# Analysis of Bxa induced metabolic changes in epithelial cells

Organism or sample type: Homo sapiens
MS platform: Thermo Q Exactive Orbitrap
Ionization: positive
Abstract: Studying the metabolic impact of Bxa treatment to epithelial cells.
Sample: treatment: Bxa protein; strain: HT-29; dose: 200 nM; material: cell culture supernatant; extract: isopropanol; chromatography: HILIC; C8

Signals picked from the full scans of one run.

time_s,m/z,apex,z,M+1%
101,325.201,2.4e4,-,-
101,507.222,2.3e4,-,-
101,477.221,2.2e4,-,-
101,339.192,2.1e4,-,-
101,334.186,1.0e5,1,17
101,393.116,6.2e4,1,23
101,371.134,5.0e4,-,-
101,353.123,3.6e4,-,-
101,648.630,3.4e4,1,49
101,622.614,3.4e4,1,60
101,272.201,2.8e4,-,-
101,529.205,2.5e4,-,-
101,478.265,2.0e4,-,-
101,330.228,1.9e4,-,-
101,227.091,1.8e4,-,-
101,269.211,2.6e4,-,-
101,369.183,2.4e4,-,-
101,215.128,2.3e4,-,-
101,474.270,2.2e4,-,-
101,470.260,2.1e4,-,-
101,258.207,1.8e4,-,-
102,265.104,9.7e4,-,-
102,418.244,5.0e4,1,21
102,98.984,4.8e4,-,-
102,147.080,4.5e4,-,-
102,253.180,3.8e4,-,-
102,304.212,2.6e4,-,-
102,285.170,2.2e4,-,-
102,269.138,2.1e4,-,-
102,402.249,2.0e4,-,-
102,243.159,2.0e4,-,-
102,350.218,1.9e4,-,-
102,327.217,1.8e4,-,-
102,211.109,6.2e4,-,-
102,560.234,6.2e4,1,34
102,380.228,6.0e4,-,-
102,390.213,4.4e4,-,-
102,448.255,4.3e4,-,-
102,271.191,3.7e4,-,-
102,288.181,3.7e4,-,-
102,396.223,3.7e4,-,-
102,258.170,3.6e4,-,-
102,306.191,3.4e4,-,-
102,488.271,2.7e4,-,-
102,332.207,2.7e4,-,-
102,325.274,2.3e4,-,-
102,476.286,2.1e4,-,-
102,155.047,2.0e4,-,-
102,288.217,2.0e4,-,-
102,316.212,1.9e4,-,-
102,390.249,1.9e4,-,-
102,525.197,1.9e4,-,-
102,274.084,7.7e4,-,-
102,113.060,5.9e4,-,-
102,346.223,4.0e4,-,-
102,434.239,3.6e4,-,-
102,241.143,2.9e4,-,-
102,137.096,2.6e4,-,-
102,241.180,2.5e4,-,-
102,302.160,2.3e4,-,-
102,315.134,2.2e4,-,-
102,431.228,2.0e4,-,-
102,446.275,2.0e4,-,-
102,494.297,1.9e4,-,-
102,385.185,1.9e4,-,-
102,327.180,1.9e4,-,-
102,462.270,1.9e4,-,-
102,450.234,1.8e4,-,-
102,357.191,1.8e4,-,-
103,318.191,1.5e5,1,18
103,336.202,4.7e4,-,-
103,304.176,4.4e4,-,-
103,565.190,4.0e4,-,-
103,195.138,3.9e4,-,-
103,376.197,3.1e4,-,-
103,156.138,3.0e4,-,-
103,419.189,2.6e4,-,-
103,269.175,2.5e4,-,-
103,388.233,2.4e4,-,-
103,452.250,2.3e4,-,-
103,358.223,2.2e4,-,-
103,408.260,2.2e4,-,-
103,281.175,2.0e4,-,-
103,434.275,1.9e4,-,-
103,230.175,1.8e4,-,-
103,362.218,6.8e4,-,-
103,257.057,6.4e4,-,-
103,414.234,5.2e4,1,20
103,622.344,4.7e4,1,31
103,374.218,3.9e4,-,-
103,408.223,3.6e4,-,-
103,111.080,3.6e4,-,-
103,360.202,3.5e4,-,-
103,157.086,3.3e4,-,-
103,404.228,3.1e4,-,-
103,239.164,3.0e4,-,-
103,360.238,2.8e4,-,-
103,406.208,2.5e4,-,-
103,223.169,2.3e4,-,-
103,127.075,2.2e4,-,-
103,394.244,2.1e4,-,-
103,362.181,2.0e4,-,-
103,344.243,1.9e4,-,-
103,115.075,5.5e4,-,-
103,340.197,5.0e4,-,-
103,420.260,3.9e4,-,-
103,213.149,3.4e4,-,-
103,276.144,3.2e4,-,-
103,211.133,3.0e4,-,-
103,301.165,2.9e4,-,-
103,262.165,2.9e4,-,-
103,404.265,2.8e4,-,-
103,171.102,2.7e4,-,-
103,299.185,2.4e4,-,-
103,330.191,2.4e4,-,-
103,299.149,2.3e4,-,-
103,368.228,2.2e4,-,-
103,508.276,2.1e4,-,-
103,344.207,1.9e4,-,-
103,394.208,1.9e4,-,-
103,413.230,1.8e4,-,-
103,297.170,1.8e4,-,-
104,538.520,5.7e4,1,34
104,267.123,5.5e4,-,-
104,332.171,5.0e4,-,-
104,345.264,4.5e4,-,-
104,426.234,3.4e4,-,-
104,331.175,3.3e4,-,-
104,432.260,2.8e4,-,-
104,438.270,2.6e4,-,-
104,309.205,2.6e4,-,-
104,244.154,2.4e4,-,-
104,422.239,2.3e4,-,-
104,492.281,2.3e4,-,-
104,290.196,2.2e4,-,-
104,431.189,2.1e4,-,-
104,520.509,1.9e4,-,-
104,237.149,1.8e4,-,-
104,345.152,5.3e4,-,-
104,320.171,3.4e4,-,-
104,367.246,3.0e4,-,-
104,522.291,2.9e4,-,-
104,267.159,2.9e4,-,-
104,364.197,2.8e4,-,-
104,420.223,2.4e4,-,-
104,346.186,2.4e4,-,-
104,350.181,2.3e4,-,-
104,444.309,2.1e4,-,-
104,443.226,1.9e4,-,-
104,366.373,1.4e5,1,25
104,274.165,1.1e5,1,13
104,359.207,7.6e4,1,22
104,341.196,6.4e4,-,-
104,352.197,6.3e4,-,-
104,464.250,5.9e4,1,23
104,283.191,5.0e4,-,-
104,293.096,4.8e4,-,-
104,364.233,4.6e4,-,-
104,272.149,4.2e4,-,-
104,357.152,3.5e4,-,-
104,455.226,2.9e4,-,-
104,397.184,2.9e4,-,-
104,316.176,2.6e4,-,-
104,421.233,2.5e4,-,-
104,257.138,2.2e4,-,-
104,229.143,1.9e4,-,-
104,300.217,1.9e4,-,-
104,453.210,1.8e4,-,-
105,395.233,7.7e4,1,26
105,254.212,6.2e4,-,-
105,381.189,4.3e4,-,-
105,181.122,2.4e4,-,-
105,510.170,2.1e4,-,-
105,369.189,2.0e4,-,-
105,340.358,7.8e4,1,23
105,405.055,3.3e4,-,-
105,272.222,3.0e4,-,-
105,153.091,2.3e4,-,-
105,441.210,2.0e4,-,-
105,381.218,1.3e5,1,26
105,218.118,8.3e4,1,16
105,375.202,7.3e4,1,16
105,232.133,6.2e4,-,-
105,376.233,5.0e4,-,-
105,321.315,4.3e4,-,-
105,121.101,3.0e4,-,-
105,415.212,2.8e4,-,-
105,403.200,2.7e4,-,-
105,477.231,2.3e4,-,-
105,239.128,2.1e4,-,-
105,339.142,1.8e4,-,-
106,392.228,1.5e5,1,16
106,723.661,6.4e4,1,48
106,175.148,3.6e4,-,-
106,256.227,3.5e4,-,-
106,250.178,3.1e4,-,-
106,242.175,2.7e4,-,-
106,149.132,2.3e4,-,-
106,245.175,2.3e4,-,-
106,275.258,2.2e4,-,-
